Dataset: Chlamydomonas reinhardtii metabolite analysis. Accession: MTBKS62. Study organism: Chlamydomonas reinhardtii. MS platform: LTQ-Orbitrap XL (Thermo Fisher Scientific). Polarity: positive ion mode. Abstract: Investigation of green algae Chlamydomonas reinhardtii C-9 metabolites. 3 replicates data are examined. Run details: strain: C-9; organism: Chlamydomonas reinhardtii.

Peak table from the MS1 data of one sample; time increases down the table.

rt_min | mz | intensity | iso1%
4.05 | 811.0160 | 3.0e4 | -
4.05 | 743.3667 | 2.9e4 | -
4.09 | 563.3394 | 9.4e4 | 47
4.09 | 810.9668 | 7.3e4 | 53
4.09 | 1197.2555 | 4.9e4 | -
4.09 | 411.4428 | 4.2e4 | -
4.09 | 420.9408 | 4.1e4 | -
4.09 | 817.4213 | 2.9e4 | -
4.13 | 809.4125 | 9.8e4 | 135
4.13 | 1123.6160 | 5.4e4 | -
4.13 | 811.9537 | 4.3e4 | -
4.13 | 820.9016 | 3.2e4 | -
4.17 | 608.2665 | 5.9e4 | -
4.17 | 307.9923 | 5.5e4 | -
4.17 | 821.3732 | 2.9e4 | -
4.17 | 608.2739 | 5.7e4 | -
4.17 | 1196.9226 | 2.9e4 | -
4.19 | 810.8651 | 6.2e4 | 59
4.19 | 810.9815 | 4.5e4 | -
4.19 | 810.8431 | 4.3e4 | 58
4.19 | 1911.6045 | 4.2e4 | 117
4.19 | 1121.6701 | 3.4e4 | -
4.27 | 309.9895 | 5.0e4 | -
4.35 | 1913.1093 | 3.5e4 | -
4.35 | 867.9371 | 3.3e4 | -
4.43 | 810.8851 | 1.4e5 | -
4.43 | 609.2614 | 9.7e4 | 34
4.43 | 310.0047 | 8.1e4 | -
4.43 | 461.2187 | 5.6e4 | -
4.43 | 1116.5562 | 5.0e4 | -
4.43 | 1124.6295 | 3.9e4 | -
4.43 | 803.4042 | 3.4e4 | -
4.43 | 810.3120 | 3.2e4 | 98
4.43 | 1128.1962 | 2.9e4 | -
4.43 | 555.9357 | 2.9e4 | -
4.46 | 1447.4482 | 1.6e5 | -
4.46 | 810.4650 | 9.0e4 | -
4.46 | 503.9053 | 8.9e4 | -
4.46 | 609.3015 | 8.3e4 | -
4.46 | 811.4519 | 7.0e4 | -
4.46 | 1117.6132 | 6.7e4 | -
4.46 | 307.9934 | 6.3e4 | -
4.46 | 813.4213 | 5.9e4 | -
4.46 | 810.4900 | 5.2e4 | 105
4.46 | 308.0092 | 4.9e4 | -
4.46 | 1620.1554 | 4.8e4 | -
4.46 | 810.3563 | 4.8e4 | -
4.46 | 609.3132 | 4.5e4 | -
4.46 | 312.0037 | 4.2e4 | -
4.46 | 1123.7392 | 4.0e4 | -
4.46 | 1291.6393 | 3.2e4 | -
4.46 | 498.9137 | 3.1e4 | -
4.46 | 1666.4007 | 2.9e4 | -
4.46 | 1287.7216 | 2.9e4 | -
4.46 | 308.0134 | 2.9e4 | -
4.46 | 810.8043 | 2.9e4 | -
4.50 | 1121.1715 | 4.8e4 | -
4.50 | 1713.9799 | 3.6e4 | -
4.64 | 307.9947 | 6.6e4 | -
4.64 | 567.5873 | 3.6e4 | -
4.68 | 563.3396 | 8.4e4 | -
4.68 | 810.5125 | 2.9e4 | -
4.72 | 1004.4446 | 7.0e4 | -
4.72 | 1124.7221 | 3.9e4 | -
4.72 | 894.4447 | 3.8e4 | -
4.72 | 861.3751 | 3.6e4 | -
4.72 | 554.5914 | 3.5e4 | -
4.72 | 457.2135 | 3.3e4 | -
4.72 | 1113.5441 | 3.2e4 | -
4.72 | 1893.1084 | 3.0e4 | -
4.72 | 451.8876 | 2.9e4 | -
4.72 | 819.9016 | 2.9e4 | -
4.83 | 310.0068 | 5.7e4 | -
4.83 | 742.6982 | 3.6e4 | -
4.87 | 572.5787 | 3.3e4 | -
4.87 | 1025.4333 | 2.9e4 | -
4.91 | 563.3399 | 7.9e4 | -
4.91 | 1911.6048 | 3.9e4 | -
4.91 | 839.3897 | 3.7e4 | -
4.91 | 1912.1080 | 3.1e4 | -
4.91 | 1114.0466 | 2.9e4 | -
4.95 | 810.9902 | 3.8e4 | -
4.98 | 1123.6216 | 4.1e4 | -
5.02 | 609.3241 | 1.8e5 | -
5.02 | 811.4493 | 1.8e5 | -
5.02 | 535.6056 | 1.8e5 | -
5.02 | 810.8406 | 1.7e5 | -
5.02 | 810.4805 | 1.7e5 | -
5.02 | 880.4527 | 1.5e5 | -
5.12 | 391.2841 | 1.6e5 | -
5.12 | 294.2638 | 1.2e5 | -
5.17 | 184.1120 | 1.3e5 | -
5.17 | 284.0183 | 1.2e5 | -
5.17 | 232.1696 | 7.3e4 | -
5.17 | 172.1525 | 7.1e4 | -
5.17 | 831.3354 | 7.0e4 | -
5.17 | 282.2215 | 5.7e4 | -
5.17 | 150.0760 | 5.6e4 | -
5.17 | 159.1128 | 4.4e4 | -
5.22 | 282.0213 | 1.4e5 | -
5.22 | 266.2325 | 9.4e4 | -
5.22 | 1081.6098 | 7.3e4 | -
5.22 | 207.1590 | 5.9e4 | -
5.22 | 368.1273 | 5.5e4 | -
5.26 | 254.1253 | 1.6e5 | -
5.26 | 263.1221 | 1.5e5 | -
5.26 | 1341.8554 | 1.2e5 | -
5.26 | 778.5591 | 1.1e5 | 42
5.26 | 229.1410 | 5.5e4 | -
5.30 | 748.6085 | 1.5e5 | -
5.30 | 471.2953 | 1.3e5 | -
5.30 | 762.5149 | 1.3e5 | -
5.30 | 198.7582 | 1.2e5 | -
5.30 | 954.6156 | 1.1e5 | -
5.30 | 748.5714 | 1.0e5 | -
5.33 | 927.6648 | 1.8e5 | -
5.33 | 1576.0720 | 1.7e5 | -
5.33 | 304.2997 | 1.7e5 | -
5.33 | 335.2578 | 1.6e5 | -
5.33 | 1408.8526 | 1.5e5 | -
5.33 | 313.2736 | 1.5e5 | -
5.33 | 577.5190 | 1.4e5 | -
5.33 | 1312.8200 | 1.3e5 | 57
5.33 | 751.5356 | 1.3e5 | -
5.33 | 712.6097 | 1.1e5 | -
5.33 | 593.5140 | 1.1e5 | -
5.33 | 1893.1014 | 9.7e4 | -
5.33 | 583.4356 | 9.5e4 | -
5.33 | 749.5200 | 9.3e4 | -
5.33 | 1868.3755 | 8.8e4 | -
5.33 | 1368.8809 | 6.1e4 | -
5.36 | 1116.6112 | 1.8e5 | -
5.36 | 720.4298 | 1.6e5 | -
5.36 | 854.5752 | 9.1e4 | -
5.36 | 520.3606 | 7.3e4 | -
5.36 | 522.3763 | 6.6e4 | -
5.40 | 691.2613 | 1.7e5 | 53
5.43 | 411.2032 | 7.7e4 | -
5.43 | 876.4296 | 6.1e4 | -
5.43 | 217.1045 | 6.1e4 | -
5.43 | 618.4233 | 5.8e4 | -
5.47 | 819.1991 | 1.5e5 | -
5.47 | 538.2984 | 1.2e5 | -
5.47 | 228.2685 | 8.2e4 | -
5.47 | 240.1805 | 8.0e4 | -
5.47 | 821.1965 | 5.7e4 | -
5.47 | 712.2799 | 3.7e4 | -
5.47 | 810.8700 | 3.1e4 | -
5.51 | 551.3514 | 1.4e5 | 73
5.51 | 356.6434 | 1.3e5 | 34
5.51 | 417.6673 | 8.7e4 | -
5.51 | 562.3360 | 7.7e4 | -
5.51 | 1134.6229 | 7.2e4 | 80
5.51 | 230.2478 | 5.1e4 | -
5.51 | 788.2417 | 3.9e4 | -
5.51 | 250.2093 | 3.7e4 | -
5.51 | 272.1912 | 3.6e4 | -
5.51 | 1709.9690 | 3.2e4 | -
5.56 | 195.0876 | 1.9e5 | -
5.56 | 895.4240 | 1.6e5 | 73
5.56 | 294.2638 | 1.1e5 | -
5.56 | 1127.6903 | 9.6e4 | 19
5.56 | 615.4037 | 8.5e4 | -
5.56 | 658.2508 | 4.4e4 | -
5.56 | 832.3962 | 4.3e4 | -
5.56 | 1123.7194 | 4.2e4 | 58
5.56 | 810.3753 | 4.2e4 | 91
5.56 | 252.2169 | 3.7e4 | -
5.56 | 829.8893 | 3.0e4 | -
5.56 | 1038.2785 | 2.9e4 | -
5.61 | 607.2649 | 1.2e5 | -
5.61 | 553.9297 | 1.0e5 | -
5.61 | 264.2321 | 8.8e4 | -
5.61 | 415.6991 | 8.6e4 | -
5.61 | 843.4540 | 7.4e4 | 64
5.61 | 235.1864 | 7.3e4 | -
5.61 | 1108.0555 | 4.4e4 | -
5.61 | 1123.6161 | 3.8e4 | 72
5.61 | 831.3924 | 3.1e4 | -
5.61 | 810.9426 | 3.0e4 | -
5.61 | 839.4268 | 2.9e4 | -
5.66 | 590.3300 | 1.8e5 | -
5.66 | 313.2736 | 1.7e5 | -
5.66 | 426.6726 | 1.5e5 | 45
5.66 | 570.3248 | 1.5e5 | 24
5.66 | 1361.2610 | 1.1e5 | 57
5.66 | 1096.5634 | 1.1e5 | 112
5.66 | 629.2244 | 8.1e4 | 42
5.66 | 790.2578 | 6.6e4 | 44
5.66 | 173.1284 | 5.8e4 | -
5.66 | 319.1974 | 2.9e4 | -
5.66 | 609.2571 | 2.9e4 | -
5.71 | 395.6322 | 9.4e4 | -
5.71 | 411.4539 | 9.1e4 | -
5.71 | 232.1696 | 8.7e4 | -
5.71 | 831.3355 | 5.9e4 | -
5.71 | 1080.2176 | 4.8e4 | -
5.71 | 433.6805 | 4.1e4 | -
5.71 | 1362.7650 | 3.6e4 | -
5.71 | 852.3391 | 3.2e4 | -
5.76 | 162.0761 | 8.4e4 | -
5.76 | 176.0376 | 8.1e4 | -
5.76 | 245.2030 | 7.9e4 | -
5.76 | 586.9692 | 6.5e4 | 57
5.76 | 329.3162 | 6.2e4 | -
5.76 | 1141.6581 | 4.6e4 | 30
5.76 | 200.1452 | 4.1e4 | -
5.76 | 204.1052 | 3.2e4 | -
5.76 | 608.2671 | 2.9e4 | -
5.81 | 1253.5309 | 9.8e4 | 64
5.81 | 288.2895 | 7.5e4 | 24
5.81 | 675.2299 | 3.9e4 | -
5.81 | 206.1023 | 3.8e4 | -
5.81 | 224.1856 | 3.3e4 | -
5.85 | 427.6805 | 1.0e5 | 47
5.85 | 430.2433 | 8.2e4 | -
5.85 | 700.4477 | 6.7e4 | -
5.85 | 320.1273 | 4.6e4 | -
5.85 | 182.9851 | 4.5e4 | -
5.85 | 739.3427 | 4.5e4 | -
5.85 | 628.2404 | 4.3e4 | -
5.85 | 1123.6178 | 4.2e4 | -
5.85 | 911.4194 | 3.4e4 | 70
5.85 | 1148.5975 | 3.3e4 | 129
5.85 | 158.0812 | 2.9e4 | -
5.90 | 518.2876 | 1.6e5 | 20
5.90 | 339.1831 | 1.6e5 | 34
5.90 | 1331.7550 | 1.4e5 | 72
5.90 | 1263.6636 | 1.2e5 | 81
5.90 | 259.0924 | 1.1e5 | -
5.90 | 355.1580 | 9.1e4 | 32
5.90 | 159.1128 | 7.4e4 | -
5.90 | 776.4639 | 7.0e4 | -
5.90 | 176.0918 | 6.3e4 | -
5.90 | 693.3458 | 5.6e4 | 40
5.90 | 1004.4996 | 4.4e4 | -
5.90 | 543.8083 | 4.3e4 | 61
5.95 | 694.4008 | 1.3e5 | 36
5.95 | 570.8267 | 9.4e4 | -
5.95 | 647.2351 | 6.8e4 | -
5.95 | 1324.7834 | 4.8e4 | -
5.95 | 648.2381 | 4.7e4 | -
5.95 | 410.6596 | 4.5e4 | -
5.95 | 725.4426 | 3.3e4 | -
5.95 | 659.3636 | 3.3e4 | -
6.00 | 635.3636 | 1.4e5 | 37
6.00 | 762.2626 | 1.2e5 | 39
6.00 | 301.2848 | 1.1e5 | -
6.00 | 358.6554 | 9.9e4 | -
6.00 | 699.3560 | 7.9e4 | -
6.00 | 1136.5975 | 7.1e4 | 93
6.00 | 346.1640 | 6.5e4 | -
6.00 | 171.0998 | 6.3e4 | -
6.00 | 633.4149 | 4.9e4 | -
6.00 | 329.2685 | 4.5e4 | -
6.05 | 473.3107 | 9.9e4 | 24
6.05 | 349.3211 | 9.8e4 | 24
6.05 | 814.9876 | 7.9e4 | 31
6.05 | 150.9514 | 7.8e4 | -
6.05 | 491.3214 | 7.2e4 | -
6.05 | 186.1125 | 6.3e4 | -
6.05 | 535.2708 | 5.5e4 | -
6.05 | 554.2639 | 5.4e4 | -
6.05 | 236.0277 | 3.9e4 | -
6.05 | 357.6475 | 3.8e4 | -
6.05 | 626.0761 | 3.7e4 | -
6.05 | 435.2892 | 3.6e4 | -
6.05 | 818.9820 | 3.6e4 | -
6.05 | 235.9129 | 2.9e4 | -
6.10 | 583.4146 | 1.4e5 | 46
6.10 | 548.6031 | 6.3e4 | 61
6.10 | 236.9692 | 5.7e4 | -
6.10 | 450.3212 | 5.0e4 | -
6.10 | 480.9835 | 4.5e4 | -
6.10 | 478.9864 | 3.8e4 | -
6.10 | 552.3548 | 3.3e4 | -
6.10 | 233.9147 | 3.3e4 | -
6.10 | 228.2321 | 3.2e4 | -
6.15 | 235.1754 | 7.9e4 | -
6.15 | 178.9926 | 5.5e4 | -
6.15 | 616.1765 | 5.5e4 | -
6.15 | 198.0247 | 5.3e4 | -
6.15 | 608.2948 | 4.4e4 | -
6.15 | 271.2743 | 4.4e4 | -
6.15 | 172.9757 | 3.9e4 | -
6.15 | 214.0023 | 3.6e4 | -
6.15 | 235.1914 | 3.5e4 | -
6.15 | 418.3524 | 3.1e4 | -
6.19 | 651.3586 | 1.8e5 | 35
6.19 | 621.2706 | 1.3e5 | 45
6.19 | 436.3055 | 1.3e5 | 27
6.19 | 547.9352 | 1.2e5 | 31
6.19 | 633.3480 | 8.1e4 | 29
6.19 | 471.2951 | 6.7e4 | -
6.19 | 179.9510 | 5.3e4 | -
6.19 | 419.6649 | 5.1e4 | -
6.19 | 1135.5897 | 3.6e4 | 131
6.19 | 489.3057 | 3.3e4 | -
6.19 | 226.1590 | 3.1e4 | -
6.24 | 178.0355 | 1.9e5 | -
6.24 | 342.2637 | 1.3e5 | 22
6.24 | 435.1669 | 6.4e4 | 28
6.24 | 381.1200 | 3.1e4 | -
6.24 | 202.1073 | 3.0e4 | -
6.29 | 666.3696 | 1.8e5 | 30
6.29 | 319.2742 | 9.6e4 | -
6.29 | 649.3428 | 9.6e4 | -
6.29 | 912.3598 | 8.1e4 | 56
6.29 | 631.3322 | 4.7e4 | -
6.29 | 810.2113 | 3.8e4 | -
6.29 | 469.2794 | 3.2e4 | -
6.29 | 488.6823 | 2.9e4 | 57
6.34 | 548.2693 | 1.4e5 | -
6.34 | 671.3247 | 1.1e5 | 33
6.34 | 236.1128 | 9.9e4 | -
6.34 | 594.2781 | 4.3e4 | -
6.34 | 1114.5517 | 4.1e4 | -
6.39 | 664.3539 | 1.2e5 | 37
6.39 | 227.1026 | 7.8e4 | -
6.39 | 669.3093 | 5.4e4 | -
6.39 | 647.3273 | 5.1e4 | -
6.39 | 467.2637 | 3.5e4 | -
6.39 | 838.9256 | 3.4e4 | -
6.39 | 950.3369 | 3.3e4 | 78
6.43 | 167.0128 | 1.3e5 | -
6.43 | 544.8161 | 1.2e5 | 72
6.43 | 481.6641 | 8.9e4 | 62
6.43 | 420.6727 | 8.1e4 | 42
6.43 | 217.0567 | 7.2e4 | -
6.43 | 151.0352 | 6.6e4 | -
6.43 | 207.1591 | 5.6e4 | -
6.43 | 1105.6659 | 3.3e4 | -
6.43 | 235.1708 | 3.2e4 | -
6.49 | 1126.0055 | 8.0e4 | 177
6.49 | 282.2215 | 6.4e4 | -
6.49 | 412.2303 | 4.6e4 | -
6.53 | 165.0481 | 1.6e5 | -
6.53 | 1127.6569 | 1.6e5 | 199
6.53 | 496.2304 | 8.6e4 | -
6.53 | 1132.9791 | 8.3e4 | 140
6.53 | 978.3375 | 4.8e4 | 59
6.53 | 1135.9867 | 4.6e4 | -
6.53 | 1660.2690 | 4.4e4 | 163
6.53 | 1134.9836 | 3.9e4 | 160
6.53 | 472.6781 | 3.2e4 | -
6.53 | 200.1838 | 3.1e4 | -
6.53 | 609.2623 | 3.0e4 | -
6.53 | 609.3020 | 2.9e4 | -
6.57 | 1688.5046 | 1.7e5 | 187
6.57 | 259.2015 | 1.2e5 | -
6.57 | 416.2276 | 9.2e4 | -
6.57 | 150.5357 | 5.1e4 | -
6.57 | 293.1859 | 4.2e4 | -
6.57 | 850.8868 | 4.1e4 | -
6.62 | 378.0455 | 8.1e4 | -
6.62 | 318.3001 | 4.2e4 | -
6.62 | 497.6606 | 4.0e4 | -
6.66 | 1690.9790 | 1.5e5 | -
6.66 | 164.0802 | 8.3e4 | -
6.66 | 204.1243 | 6.4e4 | -
6.66 | 164.0723 | 6.3e4 | -
6.66 | 874.9463 | 5.2e4 | -
6.66 | 253.9876 | 4.7e4 | -
6.66 | 403.0968 | 4.7e4 | -
6.66 | 260.9823 | 4.2e4 | -
6.66 | 307.9895 | 4.0e4 | -
6.66 | 839.8890 | 3.6e4 | -
6.70 | 191.0513 | 1.9e5 | 13
6.70 | 1702.5169 | 1.8e5 | 150
6.70 | 411.1284 | 1.2e5 | -
6.70 | 401.0996 | 1.1e5 | -
6.70 | 1080.5521 | 1.0e5 | 103
6.70 | 357.1438 | 9.0e4 | -
6.70 | 235.1742 | 8.5e4 | -
6.70 | 349.1456 | 8.3e4 | -
6.70 | 395.1509 | 7.5e4 | -
6.70 | 890.4985 | 7.5e4 | 60
6.70 | 1254.5343 | 7.2e4 | 53
6.70 | 847.3766 | 6.9e4 | 83
6.70 | 176.0751 | 6.2e4 | -
6.70 | 1066.6396 | 5.8e4 | -
6.70 | 1115.0529 | 5.8e4 | 72
6.70 | 334.1656 | 5.6e4 | -
6.70 | 602.2969 | 5.2e4 | 58
6.70 | 376.0499 | 5.2e4 | -
6.70 | 175.5768 | 5.0e4 | -
6.70 | 1121.7323 | 4.9e4 | -
6.70 | 376.0253 | 4.6e4 | -
6.70 | 235.1690 | 4.5e4 | -
6.70 | 385.1221 | 4.2e4 | -
6.70 | 194.5487 | 3.8e4 | -
6.70 | 840.8888 | 3.6e4 | -
6.70 | 922.5247 | 3.3e4 | -
6.70 | 1705.5266 | 3.2e4 | -
6.70 | 164.3359 | 3.2e4 | -
6.70 | 186.0737 | 3.1e4 | -
6.70 | 879.4478 | 3.1e4 | 84
6.70 | 235.1912 | 3.1e4 | -
6.74 | 942.3340 | 1.8e5 | 45
6.74 | 164.0748 | 1.1e5 | -
